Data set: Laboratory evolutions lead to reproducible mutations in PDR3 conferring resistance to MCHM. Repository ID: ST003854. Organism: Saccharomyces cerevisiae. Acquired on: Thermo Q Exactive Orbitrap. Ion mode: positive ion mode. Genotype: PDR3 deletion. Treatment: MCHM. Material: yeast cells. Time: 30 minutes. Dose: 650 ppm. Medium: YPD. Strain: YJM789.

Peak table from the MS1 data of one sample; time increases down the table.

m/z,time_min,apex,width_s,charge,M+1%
300.202,0.22,2.1e6,5,-,-
388.254,0.22,1.8e6,5,-,-
239.149,0.22,1.8e6,5,1,11
277.119,0.22,1.6e6,5,1,17
256.176,0.22,1.6e6,5,-,-
166.087,0.22,1.5e6,3,-,-
245.095,0.22,1.5e6,2,-,-
112.018,0.22,1.3e6,6,-,-
125.071,0.22,1.2e6,5,-,-
432.281,0.22,1.1e6,5,-,-
110.021,0.22,1.0e6,3,-,-
132.531,0.22,9.5e5,4,-,-
146.081,0.22,8.7e5,2,-,-
146.118,0.22,8.7e5,5,-,-
305.157,0.22,8.2e5,6,-,-
161.092,0.22,7.2e5,3,-,-
90.056,0.22,6.8e5,11,-,-
148.061,0.22,6.4e5,14,-,-
156.066,0.22,6.3e5,2,-,-
229.065,0.22,5.9e5,2,-,-
129.103,0.22,5.8e5,5,-,-
205.098,0.22,5.5e5,2,-,-
283.175,0.22,5.4e5,6,-,-
174.076,0.22,5.0e5,2,-,-
234.134,0.22,4.8e5,2,-,-
217.065,0.22,4.8e5,2,-,-
261.145,0.22,4.5e5,2,-,-
316.129,0.22,4.5e5,2,-,-
114.055,0.22,4.0e5,3,-,-
485.260,0.22,3.9e5,3,-,-
134.045,0.22,3.4e5,11,-,-
90.508,0.22,2.8e5,6,-,-
128.071,0.22,2.6e5,2,-,-
91.006,0.22,2.4e5,6,-,-
270.155,0.22,2.1e5,2,-,-
248.103,0.22,2.0e5,3,-,-
477.310,0.22,2.0e5,4,-,-
409.184,0.22,2.0e5,10,-,-
401.263,0.22,1.9e5,7,-,-
365.157,0.22,1.6e5,11,-,-
118.050,0.24,3.9e5,4,-,-
448.291,0.24,1.4e5,24,-,-
362.217,0.25,1.3e5,25,-,-
332.207,0.25,1.1e5,22,-,-
165.066,0.27,2.9e5,4,-,-
125.037,0.27,1.5e5,3,-,-
418.244,0.27,1.5e5,27,-,-
119.061,0.27,1.3e5,3,-,-
199.108,0.28,1.7e6,4,-,-
188.074,0.28,4.6e5,4,-,-
162.066,0.28,3.6e5,4,-,-
104.071,0.28,3.3e5,5,-,-
453.210,0.28,1.8e5,10,-,-
581.258,0.28,1.4e5,9,-,-
383.204,0.28,1.4e5,26,-,-
433.205,0.28,1.2e5,9,-,-
406.244,0.28,1.1e5,26,-,-
275.278,0.28,1.0e5,14,-,-
384.296,0.28,9.2e4,5,-,-
69.046,0.28,9.0e4,18,-,-
196.108,0.29,1.7e6,3,-,-
143.082,0.29,5.3e5,5,-,-
183.113,0.29,4.1e5,5,-,-
137.071,0.29,3.8e5,3,-,-
372.347,0.29,3.4e5,18,-,-
130.045,0.29,3.0e5,4,-,-
127.087,0.29,2.5e5,4,-,-
344.316,0.29,2.4e5,19,-,-
202.087,0.29,2.3e5,3,-,-
176.092,0.29,2.1e5,9,-,-
267.078,0.29,1.8e5,9,-,-
201.124,0.29,1.6e5,6,-,-
381.189,0.29,1.5e5,7,-,-
216.982,0.29,1.2e5,6,-,-
369.189,0.29,1.2e5,26,-,-
156.078,0.29,1.2e5,10,-,-
130.043,0.29,1.2e5,4,-,-
383.168,0.29,1.0e5,6,-,-
387.199,0.29,1.0e5,7,-,-
229.119,0.31,1.7e6,10,1,11
173.129,0.31,1.5e6,6,-,-
125.083,0.31,6.3e5,10,-,-
242.100,0.31,6.0e5,5,-,-
525.304,0.31,5.0e5,10,1,23
176.038,0.31,2.5e5,17,-,-
711.393,0.31,2.4e5,22,-,-
336.117,0.31,2.1e5,5,-,-
397.184,0.31,2.1e5,8,-,-
138.078,0.31,2.0e5,12,-,-
329.157,0.31,2.0e5,27,-,-
569.382,0.31,1.8e5,5,-,-
385.184,0.31,1.8e5,10,-,-
443.226,0.31,1.8e5,7,-,-
345.152,0.31,1.7e5,6,-,-
247.075,0.31,1.7e5,6,-,-
397.220,0.31,1.7e5,8,-,-
441.210,0.31,1.7e5,7,-,-
497.236,0.31,1.7e5,11,-,-
459.221,0.31,1.6e5,8,-,-
415.195,0.31,1.5e5,8,-,-
339.116,0.31,1.5e5,3,-,-
499.252,0.31,1.5e5,9,-,-
411.199,0.31,1.4e5,9,-,-
134.081,0.31,1.4e5,23,-,-
288.253,0.31,1.3e5,18,-,-
357.152,0.31,1.3e5,6,-,-
112.051,0.31,1.3e5,17,-,-
369.225,0.31,1.3e5,22,-,-
518.259,0.31,1.3e5,6,-,-
141.066,0.31,1.2e5,9,-,-
127.051,0.31,1.1e5,6,-,-
310.138,0.31,1.1e5,5,-,-
311.122,0.31,1.0e5,3,-,-
401.178,0.31,1.0e5,4,-,-
84.045,0.32,1.0e6,5,-,-
239.100,0.32,9.9e5,6,-,-
437.194,0.32,8.5e5,7,1,26
211.108,0.32,6.9e5,6,-,-
550.629,0.32,5.7e5,4,1,35
579.388,0.32,3.4e5,10,1,32
201.033,0.32,3.0e5,6,-,-
113.035,0.32,2.8e5,4,-,-
159.113,0.32,2.8e5,5,-,-
425.215,0.32,2.7e5,10,-,-
174.014,0.32,2.5e5,6,-,-
322.138,0.32,2.2e5,8,-,-
120.066,0.32,2.0e5,10,-,-
254.111,0.32,2.0e5,13,-,-
131.047,0.32,1.9e5,4,-,-
245.059,0.32,1.7e5,12,-,-
237.085,0.32,1.7e5,5,-,-
341.157,0.32,1.6e5,8,-,-
455.226,0.32,1.6e5,10,-,-
336.153,0.32,1.5e5,5,-,-
403.194,0.32,1.5e5,6,-,-
228.106,0.32,1.4e5,4,-,-
395.168,0.32,1.1e5,8,-,-
353.157,0.32,1.1e5,5,-,-
355.173,0.32,1.0e5,6,-,-
515.247,0.32,8.3e4,5,-,-
144.066,0.33,1.8e6,6,1,9
205.962,0.33,4.1e5,5,-,-
123.048,0.33,4.0e5,3,-,-
189.988,0.33,4.0e5,5,-,-
523.325,0.33,3.8e5,8,1,29
258.078,0.33,1.9e5,7,-,-
211.069,0.33,1.7e5,4,-,-
399.200,0.33,1.7e5,6,-,-
201.070,0.33,1.5e5,4,-,-
413.178,0.33,1.5e5,6,-,-
249.054,0.33,1.4e5,19,-,-
439.231,0.33,1.3e5,6,-,-
172.061,0.33,1.3e5,7,-,-
427.231,0.33,1.0e5,6,-,-
367.173,0.33,9.8e4,9,-,-
270.316,0.33,9.6e4,9,-,-
314.171,0.33,9.2e4,6,-,-
457.204,0.33,8.9e4,5,-,-
388.394,0.33,8.8e4,22,-,-
126.067,0.33,8.5e4,10,-,-
376.358,0.33,8.1e4,5,-,-
162.076,0.35,1.1e6,6,-,-
280.137,0.35,1.1e6,3,-,-
190.071,0.35,6.7e5,10,-,-
212.090,0.35,5.8e5,14,-,-
170.093,0.35,5.5e5,4,-,-
102.056,0.35,3.4e5,5,-,-
283.127,0.35,3.0e5,6,-,-
471.220,0.35,2.5e5,9,-,-
380.179,0.35,2.0e5,5,-,-
362.169,0.35,1.9e5,10,-,-
65.014,0.35,1.1e5,8,-,-
80.994,0.35,8.5e4,5,-,-
189.124,0.35,8.2e4,7,-,-
146.060,0.36,2.7e6,6,1,11
185.092,0.36,2.1e6,4,1,8
228.135,0.36,1.1e6,6,-,-
157.097,0.36,3.8e5,5,-,-
133.061,0.36,3.3e5,6,-,-
215.103,0.36,1.9e5,12,-,-
200.103,0.36,1.8e5,7,-,-
189.087,0.36,1.6e5,6,-,-
187.108,0.36,1.5e5,4,-,-
203.103,0.36,1.4e5,10,-,-
246.243,0.36,1.0e5,17,-,-
706.437,0.36,9.5e4,5,-,-
152.949,0.36,9.3e4,6,-,-
231.252,0.36,8.2e4,9,-,-
147.077,0.37,1.0e6,6,-,-
217.119,0.37,6.5e5,7,-,-
213.087,0.37,5.2e5,6,-,-
262.119,0.37,2.5e5,6,-,-
232.129,0.37,2.1e5,11,-,-
236.096,0.37,1.7e5,10,-,-
186.076,0.37,1.4e5,6,-,-
314.342,0.37,1.2e5,11,-,-
247.129,0.37,1.1e5,5,-,-
320.207,0.37,1.1e5,10,-,-
422.384,0.37,1.0e5,6,-,-
324.202,0.37,1.0e5,11,-,-
438.270,0.37,9.2e4,5,-,-
97.040,0.39,2.4e6,4,-,-
201.233,0.39,6.9e5,3,-,-
257.051,0.39,1.9e5,4,-,-
260.067,0.39,1.4e5,3,-,-
358.368,0.39,1.3e5,18,-,-
272.259,0.39,1.2e5,16,-,-
221.092,0.39,1.1e5,4,-,-
416.215,0.39,1.1e5,10,-,-
556.442,0.39,9.5e4,22,-,-
462.306,0.39,9.4e4,5,-,-
410.275,0.39,9.4e4,15,-,-
148.097,0.39,9.2e4,6,-,-
444.309,0.39,8.7e4,6,-,-
406.280,0.39,8.0e4,6,-,-
466.301,0.39,7.8e4,6,-,-
241.170,0.40,8.3e5,4,-,-
116.071,0.40,4.9e5,11,-,-
151.062,0.40,1.8e5,3,-,-
234.035,0.40,1.7e5,5,-,-
602.463,0.40,1.5e5,18,-,-
548.379,0.40,1.4e5,14,-,-
390.249,0.40,1.3e5,28,-,-
434.275,0.40,1.1e5,14,-,-
244.206,0.40,1.1e5,4,-,-
200.238,0.40,1.1e5,16,-,-
394.244,0.40,6.9e4,5,-,-
199.108,0.41,2.4e6,5,1,9
213.124,0.41,8.0e5,5,-,-
167.155,0.41,5.5e5,4,-,-
219.186,0.41,2.9e5,3,-,-
173.092,0.41,2.2e5,4,-,-
708.512,0.41,1.4e5,20,-,-
244.191,0.41,7.7e4,5,-,-
205.170,0.43,6.4e5,3,-,-
430.244,0.43,5.6e5,3,-,-
280.181,0.43,4.4e5,3,-,-
203.155,0.43,1.6e5,5,-,-
158.191,0.43,1.2e5,21,-,-
450.270,0.43,7.0e4,8,-,-
191.155,0.44,2.5e6,5,1,12
211.127,0.44,7.0e5,3,-,-
242.150,0.44,5.5e5,8,-,-
214.119,0.44,4.8e5,5,-,-
244.264,0.44,4.5e5,3,-,-
218.103,0.44,4.0e5,6,-,-
115.051,0.44,3.2e5,4,-,-
189.139,0.44,3.1e5,4,-,-
207.159,0.44,1.1e5,29,-,-
151.097,0.44,1.0e5,13,-,-
262.180,0.44,1.0e5,6,-,-
157.109,0.44,1.0e5,27,-,-
97.065,0.44,1.0e5,23,-,-
306.192,0.44,8.8e4,6,-,-
113.017,0.44,8.5e4,8,-,-
330.227,0.44,8.3e4,6,-,-
99.045,0.44,7.8e4,5,-,-
183.102,0.44,7.7e4,8,-,-
199.123,0.45,2.5e6,3,1,15
266.165,0.45,1.6e6,3,-,-
197.111,0.45,4.6e5,3,-,-
277.086,0.45,4.4e5,11,-,-
271.181,0.45,3.6e5,4,-,-
215.155,0.45,2.7e5,3,-,-
144.081,0.45,2.3e5,6,-,-
150.128,0.45,2.1e5,10,-,-
235.039,0.45,1.6e5,11,-,-
378.358,0.45,1.1e5,23,-,-
336.167,0.45,1.0e5,6,-,-
391.284,0.45,1.0e5,25,-,-
272.124,0.45,9.3e4,4,-,-
348.238,0.45,8.1e4,13,-,-
374.254,0.45,7.5e4,9,-,-
313.162,0.45,7.4e4,4,-,-
234.072,0.45,7.4e4,5,-,-
360.311,0.45,7.2e4,4,-,-
177.139,0.47,1.7e6,3,-,-
171.077,0.47,8.4e5,5,-,-
252.150,0.47,5.8e5,3,-,-
201.139,0.47,3.1e5,5,-,-
330.337,0.47,2.4e5,19,-,-
356.352,0.47,2.0e5,5,-,-
119.045,0.47,1.8e5,4,-,-
306.264,0.47,9.3e4,10,-,-
155.154,0.47,8.2e4,10,-,-
257.165,0.48,2.3e6,3,1,17
185.108,0.48,1.3e6,3,-,-
201.087,0.48,1.2e6,6,-,-
195.077,0.48,1.1e6,4,-,-
183.095,0.48,4.1e5,3,-,-
194.154,0.48,3.7e5,4,-,-
226.119,0.48,3.6e5,5,-,-
152.131,0.48,2.9e5,3,-,-
273.160,0.48,2.8e5,3,-,-
182.191,0.48,1.6e5,40,-,-
125.071,0.48,1.3e5,9,-,-
245.051,0.48,1.2e5,3,-,-
223.181,0.49,4.0e5,5,-,-
173.070,0.49,2.7e5,7,-,-
219.098,0.49,2.3e5,6,-,-
152.120,0.49,1.6e5,3,-,-
241.080,0.49,1.4e5,5,-,-
295.152,0.49,1.3e5,21,-,-
190.050,0.49,1.1e5,6,-,-
198.186,0.49,9.8e4,7,-,-
206.046,0.51,1.4e6,4,-,-
245.096,0.51,1.3e6,5,1,9
187.123,0.51,1.0e6,4,-,-
265.191,0.51,9.5e5,3,-,-
209.165,0.51,5.9e5,5,-,-
180.139,0.51,4.6e5,4,-,-
153.139,0.51,4.1e5,4,-,-
368.292,0.51,3.9e5,23,-,-
228.233,0.51,3.8e5,4,-,-
144.138,0.51,3.2e5,7,-,-
219.149,0.51,2.9e5,3,-,-
195.095,0.51,2.7e5,3,-,-
259.181,0.51,2.6e5,4,-,-
326.171,0.51,2.2e5,9,-,-
161.108,0.51,2.1e5,10,-,-
148.112,0.51,2.1e5,5,-,-
350.327,0.51,2.0e5,63,-,-
175.123,0.51,1.9e5,6,-,-
290.153,0.51,1.4e5,3,-,-
186.060,0.51,1.4e5,3,-,-
269.165,0.51,1.4e5,3,-,-
116.144,0.51,1.4e5,4,-,-
222.020,0.51,1.3e5,3,-,-
218.113,0.51,1.2e5,6,-,-
247.111,0.51,1.2e5,6,-,-
239.225,0.51,9.2e4,6,-,-
301.130,0.51,8.9e4,5,-,-
466.374,0.51,8.9e4,17,-,-
310.223,0.51,8.8e4,9,-,-
103.125,0.51,8.3e4,7,-,-
181.123,0.51,8.3e4,12,-,-
384.296,0.51,7.9e4,10,-,-
181.015,0.51,7.1e4,6,-,-
267.078,0.52,7.4e5,5,-,-
251.176,0.52,7.3e5,4,-,-
253.093,0.52,7.2e5,5,-,-
275.075,0.52,3.1e5,5,-,-
121.065,0.52,3.0e5,6,-,-
283.104,0.52,2.8e5,6,-,-
276.134,0.52,2.3e5,7,-,-
134.097,0.52,2.2e5,3,-,-
181.097,0.52,1.8e5,5,-,-
255.149,0.52,1.4e5,5,-,-
158.097,0.52,1.3e5,32,-,-
191.978,0.52,9.4e4,14,-,-
706.437,0.52,9.0e4,10,-,-
375.345,0.52,7.7e4,7,-,-
138.115,0.53,6.4e5,4,-,-
181.080,0.53,5.8e5,4,-,-
175.072,0.53,5.4e5,6,-,-
171.113,0.53,2.5e5,4,-,-
214.123,0.53,2.4e5,3,-,-
305.086,0.53,2.3e5,6,-,-
245.165,0.53,2.1e5,5,-,-
166.123,0.53,1.9e5,6,-,-
141.066,0.53,1.5e5,8,-,-
271.274,0.53,1.5e5,3,-,-
157.170,0.53,1.1e5,3,-,-
158.060,0.53,9.5e4,10,-,-
178.134,0.55,2.7e6,4,1,10
227.103,0.55,2.3e6,7,1,11
173.108,0.55,9.6e5,5,-,-
139.123,0.55,8.6e5,5,-,-
138.105,0.55,3.1e5,4,-,-
219.035,0.55,2.3e5,5,-,-
158.045,0.55,1.8e5,4,-,-
249.085,0.55,1.7e5,7,-,-
460.254,0.55,1.2e5,4,-,-
272.186,0.56,1.9e6,4,-,-
189.087,0.56,1.1e6,6,-,-
140.053,0.56,8.7e5,4,-,-
211.069,0.56,7.6e5,6,-,-
195.150,0.56,6.3e5,13,-,-
221.092,0.56,2.5e5,10,-,-
172.061,0.56,1.4e5,4,-,-
120.081,0.56,1.3e5,7,-,-
215.118,0.57,1.8e6,4,1,14
124.100,0.57,7.8e5,4,-,-
293.113,0.57,7.0e5,11,1,16
237.160,0.57,5.3e5,4,-,-
200.107,0.57,5.2e5,3,-,-
211.123,0.57,4.5e5,4,-,-
231.149,0.57,4.0e5,5,-,-
108.081,0.57,3.2e5,5,-,-
136.100,0.57,3.0e5,4,-,-
246.170,0.57,2.8e5,5,-,-
314.129,0.57,2.6e5,10,-,-
178.993,0.57,2.5e5,14,-,-
167.064,0.57,2.4e5,3,-,-
173.071,0.57,2.4e5,8,-,-
169.097,0.57,2.2e5,3,-,-
144.066,0.57,1.6e5,7,-,-
208.170,0.57,1.5e5,3,-,-
114.128,0.57,1.2e5,18,-,-
174.055,0.57,9.9e4,8,-,-
